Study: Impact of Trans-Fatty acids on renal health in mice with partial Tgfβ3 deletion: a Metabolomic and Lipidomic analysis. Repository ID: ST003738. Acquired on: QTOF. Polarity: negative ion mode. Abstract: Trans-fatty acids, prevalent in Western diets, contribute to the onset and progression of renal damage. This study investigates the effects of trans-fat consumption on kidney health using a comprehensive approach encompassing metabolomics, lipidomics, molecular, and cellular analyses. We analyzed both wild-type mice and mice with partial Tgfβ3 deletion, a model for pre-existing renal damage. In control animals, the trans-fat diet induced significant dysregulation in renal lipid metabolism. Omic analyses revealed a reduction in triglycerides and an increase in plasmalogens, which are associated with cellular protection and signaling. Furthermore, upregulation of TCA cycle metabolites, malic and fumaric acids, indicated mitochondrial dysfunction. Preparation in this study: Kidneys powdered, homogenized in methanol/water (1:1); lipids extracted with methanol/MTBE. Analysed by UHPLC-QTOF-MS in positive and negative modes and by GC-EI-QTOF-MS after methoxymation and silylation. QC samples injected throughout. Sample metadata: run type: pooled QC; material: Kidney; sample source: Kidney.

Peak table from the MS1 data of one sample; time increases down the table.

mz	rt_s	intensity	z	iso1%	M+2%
683.443	843	9.9e2	-	-	-
584.526	844	3.5e3	1	37	-
854.575	844	2.1e3	-	-	-
872.551	845	3.4e3	-	-	-
975.502	845	1.0e3	-	-	-
1014.502	845	9.3e2	-	-	-
838.501	846	3.1e3	-	-	-
105.014	846	2.0e3	-	-	-
940.538	846	1.8e3	-	-	-
817.535	846	1.5e3	-	-	-
952.511	846	1.3e3	-	-	-
906.489	846	1.2e3	-	-	-
736.549	847	2.0e3	-	-	-
1006.521	847	1.7e3	1	77	-
733.543	847	1.0e3	-	-	-
873.552	848	1.0e3	-	-	-
828.480	848	9.0e2	-	-	-
823.567	849	3.0e3	-	-	-
974.490	849	1.3e3	-	-	-
254.935	849	1.3e3	-	-	-
1036.551	849	1.2e3	2	74	-
837.573	849	1.0e3	-	-	-
149.908	849	9.3e2	-	-	-
253.919	850	1.9e3	-	-	-
1014.054	850	1.4e3	-	-	-
900.573	850	1.3e3	1	79	-
921.610	850	1.2e3	-	-	-
460.002	850	8.9e2	-	-	-
608.526	851	2.5e3	1	41	-
819.542	851	1.8e3	-	-	-
1031.528	851	1.3e3	-	-	-
221.024	851	1.2e3	-	-	-
950.491	851	1.1e3	-	-	-
799.568	851	1.0e3	-	-	-
194.990	851	9.4e2	-	-	-
1013.049	852	2.0e3	2	119	-
910.615	852	1.0e3	-	-	-
130.944	852	9.8e2	-	-	-
304.914	852	9.4e2	-	-	-
126.881	852	9.0e2	-	-	-
839.503	853	2.0e3	-	-	-
244.973	853	1.1e3	-	-	-
894.083	853	1.0e3	1	72	-
533.020	853	9.9e2	-	-	-
255.010	853	9.9e2	-	-	-
682.056	853	9.7e2	-	-	-
1008.529	853	9.5e2	-	-	-
148.900	853	9.1e2	-	-	-
786.564	854	2.3e3	-	-	-
163.923	854	1.6e3	-	-	-
181.926	854	1.0e3	-	-	-
962.136	854	9.6e2	1	90	83
820.546	855	9.4e2	-	-	-
804.478	856	1.9e3	1	47	-
798.560	856	1.4e3	-	-	-
128.933	856	1.1e3	-	-	-
928.559	856	9.0e2	1	73	-
999.518	856	8.9e2	-	-	-
934.453	857	2.3e3	1	50	-
888.448	857	1.2e3	1	61	-
1002.442	857	1.2e3	-	-	-
893.086	857	1.0e3	-	-	-
1001.433	857	9.8e2	-	-	-
986.465	857	9.8e2	1	71	-
944.561	858	2.4e3	1	52	-
933.447	858	2.1e3	-	-	-
787.569	858	1.4e3	-	-	-
758.498	859	2.6e3	1	55	-
918.475	859	1.4e3	1	90	-
715.575	859	9.3e2	-	-	-
672.496	860	2.2e3	1	48	-
992.482	860	1.7e3	1	60	-
910.514	860	1.1e3	1	92	-
966.491	862	9.2e2	-	-	-
877.502	863	1.2e3	-	-	-
899.508	863	9.5e2	-	-	-
909.520	864	1.5e3	-	-	-
927.497	864	1.5e3	-	-	-
886.453	864	1.4e3	-	-	-
979.444	864	1.1e3	-	-	-
970.493	864	1.0e3	-	-	-
850.491	865	1.7e3	-	-	-
913.523	865	1.1e3	-	-	-
952.458	865	9.2e2	-	-	-
955.508	866	3.4e3	-	-	-
830.525	866	2.5e3	-	-	-
983.526	866	1.9e3	-	-	-
834.626	866	1.8e3	1	47	-
1498.086	866	9.1e2	1	100	-
876.496	867	2.1e3	-	-	-
864.449	867	1.9e3	-	-	-
969.489	867	1.7e3	-	-	-
1023.438	867	1.0e3	-	-	-
822.482	867	9.3e2	-	-	-
911.455	868	2.7e3	1	63	37
862.499	868	2.6e3	1	49	53
962.468	868	1.7e3	-	-	-
977.435	868	1.7e3	-	-	-
858.550	868	1.3e3	-	-	-
926.494	869	1.9e3	-	-	-
976.502	869	1.7e3	1	59	-
831.530	869	1.5e3	-	-	-
941.508	869	1.0e3	-	-	-
879.508	869	9.2e2	-	-	-
894.481	870	2.8e3	1	84	42
865.451	871	1.3e3	-	-	-
914.453	871	1.2e3	1	55	64
951.455	871	1.0e3	-	-	-
968.484	872	2.5e3	-	-	-
303.233	872	1.4e3	-	-	-
720.544	872	1.3e3	-	-	-
923.496	872	1.3e3	-	-	-
946.492	873	1.2e3	1	74	-
1024.438	873	9.0e2	-	-	-
810.522	874	2.1e3	-	-	-
978.440	874	2.1e3	-	-	-
1030.456	874	9.8e2	-	-	-
299.027	875	2.2e3	-	-	-
1088.922	875	1.4e3	-	-	-
892.538	875	1.2e3	-	-	-
941.476	875	1.0e3	-	-	-
1036.471	875	9.3e2	-	-	-
1037.475	876	1.3e3	-	-	-
942.540	876	9.0e2	-	-	-
878.507	877	1.4e3	-	-	-
1005.520	877	1.1e3	-	-	-
130.944	877	9.9e2	-	-	-
963.471	877	9.4e2	-	-	-
958.525	878	1.0e3	-	-	-
849.558	878	1.0e3	-	-	-
1046.429	878	1.0e3	-	-	-
991.036	879	3.3e3	2	125	-
898.563	879	1.6e3	-	-	-
1014.040	879	1.6e3	1	58	-
255.233	879	1.1e3	-	-	-
891.437	881	2.1e3	-	-	-
728.522	881	1.4e3	1	50	-
858.524	882	1.4e3	-	-	-
1029.520	882	1.4e3	-	-	-
150.010	882	1.2e3	-	-	-
144.992	882	1.0e3	-	-	-
944.472	882	9.4e2	-	-	-
166.041	882	8.9e2	-	-	-
892.442	883	2.2e3	1	56	-
928.492	883	1.2e3	-	-	-
370.003	883	1.0e3	-	-	-
373.956	883	9.5e2	-	-	-
254.936	883	9.3e2	-	-	-
964.547	884	2.2e3	1	61	-
864.570	884	2.2e3	1	67	-
893.550	884	1.7e3	-	-	-
950.479	884	1.4e3	1	74	-
858.568	884	1.3e3	1	65	-
884.481	884	1.3e3	-	-	-
199.899	884	1.2e3	-	-	-
877.478	884	1.1e3	-	-	-
882.488	885	3.5e3	-	-	-
988.547	885	2.2e3	1	57	-
818.546	885	1.3e3	-	-	-
960.433	885	1.2e3	-	-	-
883.512	886	2.1e3	-	-	-
126.881	886	1.1e3	-	-	-
1044.490	886	9.5e2	-	-	-
944.461	886	9.0e2	-	-	-
817.578	887	1.6e3	-	-	-
902.586	888	1.3e3	1	56	-
310.964	888	9.9e2	-	-	-
820.505	889	1.4e3	-	-	-
1004.045	889	1.3e3	1	75	-
860.501	889	1.2e3	-	-	-
1024.932	889	1.2e3	-	-	-
148.900	889	1.0e3	-	-	-
816.573	890	3.6e3	-	-	-
936.433	890	1.2e3	-	-	-
1005.531	890	1.0e3	-	-	-
856.587	890	1.0e3	-	-	-
842.564	891	9.7e2	-	-	-
868.441	892	2.6e3	1	50	37
867.436	892	2.6e3	-	-	-
1004.543	892	1.8e3	-	-	-
853.470	892	1.4e3	-	-	-
884.509	892	1.3e3	-	-	-
852.481	893	1.4e3	-	-	-
829.095	893	1.1e3	-	-	-
920.463	893	1.0e3	-	-	-
982.521	894	2.7e3	-	-	-
977.532	894	2.0e3	-	-	-
846.438	894	1.1e3	1	83	-
1040.539	895	1.6e3	-	-	-
876.502	895	9.1e2	-	-	-
966.538	897	2.4e3	-	-	-
978.532	897	1.4e3	-	-	-
984.512	898	1.2e3	-	-	-
248.969	898	9.5e2	-	-	-
166.042	898	9.0e2	-	-	-
929.535	899	1.2e3	1	70	-
907.576	899	1.1e3	-	-	-
700.523	900	2.3e3	-	-	-
830.499	900	2.1e3	1	62	-
795.544	900	1.7e3	-	-	-
